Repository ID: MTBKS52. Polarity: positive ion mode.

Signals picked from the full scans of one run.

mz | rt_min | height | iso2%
201.010 | 5.83 | 1.3e1 | -
831.186 | 5.84 | 4.2e1 | -
111.985 | 5.85 | 2.4e1 | -
493.133 | 5.85 | 1.7e1 | -
210.024 | 5.86 | 3.2e1 | -
139.986 | 5.86 | 1.4e1 | -
139.038 | 5.89 | 6.3e1 | -
233.986 | 5.89 | 4.4e1 | -
237.958 | 5.90 | 6.0e1 | -
515.249 | 5.90 | 4.2e1 | -
121.029 | 5.90 | 2.9e1 | -
330.989 | 5.90 | 1.5e1 | -
689.214 | 5.91 | 2.9e1 | -
1705.082 | 5.92 | 5.6e1 | -
182.975 | 5.92 | 2.5e1 | -
477.151 | 5.93 | 1.6e1 | -
340.133 | 5.94 | 2.5e1 | -
527.153 | 5.94 | 2.0e1 | -
341.138 | 5.94 | 2.3e1 | -
1469.762 | 5.97 | 2.6e1 | -
169.978 | 5.97 | 1.6e1 | -
745.228 | 5.98 | 1.9e1 | -
685.192 | 5.98 | 1.6e1 | -
687.194 | 6.00 | 3.1e1 | -
115.963 | 6.00 | 2.1e1 | -
469.108 | 6.02 | 3.3e1 | -
102.096 | 6.03 | 2.3e1 | -
599.154 | 6.04 | 5.7e1 | -
700.193 | 6.05 | 5.0e1 | -
632.176 | 6.05 | 1.4e1 | -
808.324 | 6.05 | 1.3e1 | -
631.157 | 6.05 | 3.4e1 | -
777.211 | 6.05 | 1.4e1 | -
139.987 | 6.06 | 2.6e1 | -
659.198 | 6.07 | 5.6e1 | -
186.958 | 6.07 | 4.7e1 | -
353.089 | 6.07 | 2.7e1 | -
557.174 | 6.07 | 2.0e1 | -
171.995 | 6.07 | 1.4e1 | -
527.163 | 6.09 | 1.8e1 | -
